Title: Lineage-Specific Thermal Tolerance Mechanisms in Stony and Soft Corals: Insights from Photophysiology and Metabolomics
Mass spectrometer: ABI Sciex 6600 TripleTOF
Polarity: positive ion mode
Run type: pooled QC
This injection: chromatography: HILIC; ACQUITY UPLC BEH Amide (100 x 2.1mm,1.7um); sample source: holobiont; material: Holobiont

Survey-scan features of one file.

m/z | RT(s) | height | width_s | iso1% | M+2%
530.493 | 76 | 1.6e6 | 11 | - | -
152.082 | 76 | 1.6e6 | 5 | - | -
539.288 | 76 | 1.4e6 | 9 | - | -
230.248 | 76 | 1.2e6 | 3 | - | -
673.235 | 76 | 1.2e6 | 6 | - | -
662.218 | 76 | 1.0e6 | 5 | - | -
758.593 | 76 | 7.1e6 | 7 | 55 | -
185.092 | 76 | 3.6e6 | 7 | - | -
277.180 | 76 | 3.0e6 | 5 | - | -
515.366 | 76 | 1.5e6 | 6 | - | -
513.861 | 76 | 1.4e6 | 5 | - | -
433.182 | 76 | 1.4e6 | 8 | - | -
805.333 | 76 | 1.3e6 | 13 | - | -
464.167 | 76 | 1.3e6 | 11 | - | -
443.166 | 77 | 4.0e6 | 12 | - | -
162.103 | 77 | 3.5e6 | 98 | - | -
696.542 | 77 | 2.8e6 | 15 | - | -
400.415 | 77 | 2.6e6 | 8 | - | -
242.284 | 77 | 2.6e6 | 30 | - | -
333.129 | 77 | 2.2e6 | 9 | - | -
154.061 | 77 | 1.4e6 | 22 | - | -
551.395 | 77 | 1.2e6 | 5 | - | -
355.113 | 77 | 1.1e6 | 5 | - | -
598.429 | 78 | 1.1e7 | 12 | 37 | 10
576.447 | 78 | 9.5e6 | 13 | - | -
386.399 | 78 | 7.9e6 | 5 | 24 | -
300.290 | 78 | 2.3e6 | 15 | - | -
565.244 | 78 | 2.3e6 | 7 | - | -
496.193 | 78 | 2.1e6 | 20 | - | -
364.332 | 78 | 2.0e6 | 9 | - | -
347.145 | 78 | 1.2e6 | 6 | - | -
411.139 | 78 | 1.2e6 | 3 | - | -
764.640 | 78 | 7.8e6 | 8 | 49 | -
512.188 | 78 | 5.8e6 | 15 | 29 | -
584.414 | 78 | 5.0e6 | 13 | - | -
784.525 | 78 | 2.9e6 | 12 | - | -
436.135 | 78 | 1.7e6 | 9 | - | -
126.066 | 78 | 1.2e6 | 9 | - | -
525.220 | 78 | 1.1e6 | 7 | - | -
243.098 | 78 | 1.1e6 | 8 | - | -
734.593 | 79 | 9.5e6 | 7 | 47 | -
732.577 | 79 | 8.6e6 | 7 | 47 | -
730.562 | 79 | 6.2e6 | 7 | 52 | -
782.511 | 79 | 3.1e6 | 13 | 51 | -
305.245 | 79 | 1.5e6 | 7 | - | -
370.368 | 79 | 1.4e6 | 6 | - | -
482.177 | 79 | 1.4e6 | 8 | - | -
127.058 | 79 | 1.3e6 | 13 | - | -
407.356 | 79 | 1.2e6 | 6 | - | -
528.209 | 80 | 1.2e6 | 8 | - | -
363.330 | 80 | 1.6e7 | 9 | - | -
544.387 | 80 | 8.5e6 | 7 | 49 | -
736.608 | 80 | 5.0e6 | 7 | 44 | -
585.417 | 80 | 1.9e6 | 13 | - | -
187.079 | 80 | 1.8e6 | 15 | - | -
314.277 | 80 | 1.5e6 | 10 | - | -
286.310 | 80 | 1.4e6 | 5 | - | -
95.086 | 80 | 1.3e6 | 6 | - | -
81.045 | 80 | 1.3e6 | 18 | - | -
136.062 | 80 | 1.0e6 | 11 | - | -
738.624 | 81 | 5.5e6 | 8 | 47 | -
88.514 | 81 | 4.5e6 | 12 | - | -
562.432 | 81 | 4.3e6 | 12 | 34 | -
704.546 | 81 | 1.9e6 | 8 | - | -
574.432 | 81 | 1.7e6 | 12 | - | -
331.284 | 81 | 1.4e6 | 8 | - | -
171.117 | 81 | 1.1e6 | 11 | - | -
710.593 | 82 | 6.7e6 | 8 | 49 | 18
139.058 | 82 | 2.2e6 | 16 | - | -
820.620 | 82 | 1.7e6 | 34 | - | -
397.125 | 82 | 1.6e6 | 11 | - | -
96.956 | 82 | 1.5e6 | 31 | - | -
495.295 | 82 | 1.2e6 | 7 | - | -
626.220 | 82 | 1.2e6 | 18 | - | -
649.272 | 82 | 1.1e6 | 11 | - | -
596.413 | 82 | 1.0e6 | 7 | - | -
910.713 | 82 | 1.0e6 | 11 | - | -
283.175 | 82 | 2.9e6 | 8 | - | -
187.071 | 82 | 2.4e6 | 9 | - | -
547.404 | 82 | 1.7e6 | 14 | - | -
830.565 | 82 | 1.4e6 | 40 | - | -
706.562 | 83 | 3.7e6 | 9 | 62 | -
708.577 | 83 | 3.3e6 | 8 | 55 | -
586.371 | 83 | 2.3e6 | 13 | - | -
300.202 | 83 | 1.5e6 | 6 | - | -
542.332 | 83 | 1.4e6 | 22 | - | -
226.109 | 83 | 1.0e6 | 11 | - | -
684.578 | 83 | 7.0e6 | 8 | 40 | -
429.150 | 83 | 5.6e6 | 11 | - | -
291.195 | 83 | 1.3e6 | 10 | - | -
811.641 | 83 | 1.2e6 | 17 | - | -
974.582 | 84 | 9.1e6 | 26 | 59 | 24
125.082 | 84 | 8.4e6 | 84 | - | -
846.585 | 84 | 2.5e6 | 32 | - | -
334.295 | 84 | 2.1e6 | 9 | - | -
126.091 | 84 | 1.7e6 | 65 | - | -
928.541 | 84 | 1.1e6 | 15 | - | -
534.400 | 84 | 1.1e6 | 12 | - | -
972.568 | 85 | 7.8e6 | 26 | 58 | -
317.211 | 85 | 7.5e6 | 7 | 22 | -
335.222 | 85 | 5.8e6 | 12 | 24 | -
454.365 | 85 | 2.5e6 | 38 | - | -
682.562 | 85 | 2.2e6 | 17 | 50 | -
188.093 | 85 | 1.9e6 | 84 | - | -
316.321 | 85 | 1.8e6 | 3 | - | -
378.166 | 85 | 1.4e6 | 13 | - | -
955.556 | 85 | 1.3e6 | 8 | - | -
415.135 | 85 | 1.3e6 | 20 | - | -
162.998 | 85 | 1.0e6 | 6 | - | -
834.600 | 85 | 4.5e6 | 49 | 58 | -
810.637 | 85 | 2.1e6 | 32 | - | -
635.467 | 85 | 2.1e6 | 27 | - | -
736.565 | 85 | 1.4e6 | 5 | - | -
837.617 | 85 | 1.4e6 | 36 | 66 | -
309.108 | 85 | 1.0e6 | 6 | - | -
566.401 | 86 | 4.9e6 | 9 | 62 | -
752.562 | 86 | 3.9e6 | 16 | 50 | -
572.504 | 87 | 1.2e7 | 8 | 41 | -
656.547 | 87 | 1.0e7 | 8 | 44 | 11
946.552 | 87 | 5.0e6 | 29 | 60 | -
554.493 | 87 | 4.5e6 | 7 | 42 | -
774.549 | 87 | 4.4e6 | 8 | 56 | -
814.624 | 87 | 1.3e6 | 4 | - | -
289.180 | 87 | 1.2e6 | 5 | - | -
178.098 | 87 | 1.0e6 | 5 | - | -
734.557 | 88 | 1.1e7 | 8 | 47 | -
111.067 | 88 | 5.7e6 | 96 | - | -
88.956 | 88 | 3.8e6 | 7 | - | -
175.087 | 88 | 1.8e6 | 16 | - | -
847.590 | 88 | 1.6e6 | 32 | - | -
134.071 | 88 | 4.5e6 | 81 | - | -
149.082 | 88 | 3.6e6 | 93 | - | -
108.081 | 88 | 3.2e6 | 81 | - | -
139.098 | 88 | 2.8e6 | 71 | - | -
396.140 | 88 | 2.4e6 | 18 | - | -
207.124 | 88 | 1.4e6 | 41 | - | -
136.112 | 88 | 1.3e6 | 24 | - | -
153.114 | 88 | 1.1e6 | 15 | - | -
163.123 | 88 | 1.1e6 | 17 | - | -
177.088 | 88 | 9.9e5 | 7 | - | -
950.581 | 89 | 3.5e6 | 32 | - | -
150.103 | 89 | 2.3e6 | 91 | - | -
556.382 | 89 | 1.9e6 | 15 | - | -
280.263 | 89 | 1.9e6 | 17 | - | -
190.109 | 89 | 1.8e6 | 79 | - | -
540.477 | 89 | 1.7e6 | 5 | - | -
200.093 | 89 | 1.6e6 | 59 | - | -
173.107 | 89 | 1.3e6 | 7 | - | -
952.595 | 89 | 1.2e6 | 20 | - | -
805.275 | 89 | 1.1e6 | 10 | - | -
164.082 | 89 | 1.1e6 | 14 | - | -
377.305 | 89 | 9.3e6 | 7 | 28 | -
395.316 | 89 | 8.7e6 | 6 | 29 | -
720.541 | 89 | 6.5e6 | 7 | 47 | 24
558.489 | 89 | 5.7e6 | 7 | 42 | -
175.098 | 89 | 3.3e6 | 94 | - | -
760.534 | 89 | 2.5e6 | 7 | 60 | -
176.118 | 89 | 2.1e6 | 81 | - | -
118.061 | 89 | 1.5e6 | 4 | - | -
152.118 | 89 | 1.4e6 | 46 | - | -
359.294 | 89 | 1.3e6 | 5 | - | -
778.574 | 89 | 1.2e6 | 19 | - | -
311.237 | 89 | 1.1e6 | 4 | - | -
298.103 | 89 | 1.1e6 | 7 | - | -
681.289 | 89 | 1.0e6 | 4 | - | -
97.040 | 89 | 9.8e5 | 13 | - | -
321.156 | 89 | 9.7e5 | 6 | - | -
948.567 | 90 | 7.3e6 | 32 | - | -
738.551 | 90 | 2.1e6 | 8 | 45 | -
138.066 | 90 | 1.7e6 | 120 | - | -
955.543 | 90 | 1.5e6 | 11 | - | -
201.088 | 90 | 1.3e6 | 23 | - | -
930.557 | 90 | 1.2e6 | 11 | - | -
951.507 | 90 | 1.1e6 | 9 | - | -
229.082 | 90 | 1.0e6 | 7 | - | -
216.124 | 90 | 9.9e5 | 7 | - | -
403.284 | 91 | 4.6e6 | 7 | - | -
750.544 | 91 | 1.9e6 | 48 | - | -
582.364 | 91 | 1.7e6 | 7 | - | -
587.319 | 91 | 1.4e6 | 4 | - | -
497.224 | 91 | 1.2e6 | 17 | - | -
401.169 | 91 | 1.2e6 | 14 | - | -
388.143 | 91 | 1.0e6 | 5 | - | -
375.214 | 91 | 2.4e6 | 11 | - | -
979.538 | 91 | 2.4e6 | 22 | 64 | -
344.228 | 91 | 2.1e6 | 11 | - | -
370.259 | 91 | 1.9e6 | 4 | - | -
951.586 | 91 | 1.9e6 | 32 | - | -
327.201 | 91 | 1.7e6 | 11 | - | -
825.608 | 91 | 1.4e6 | 27 | - | -
956.568 | 91 | 1.1e6 | 6 | - | -
226.108 | 91 | 1.1e6 | 6 | - | -
95.060 | 92 | 7.3e6 | 96 | - | -
123.092 | 92 | 6.1e6 | 90 | - | -
137.107 | 92 | 3.1e6 | 71 | - | -
377.269 | 92 | 2.6e6 | 10 | - | -
177.113 | 92 | 2.3e6 | 83 | - | -
140.093 | 92 | 2.0e6 | 79 | - | -
342.138 | 92 | 1.4e6 | 18 | - | -
309.108 | 92 | 1.3e6 | 5 | - | -
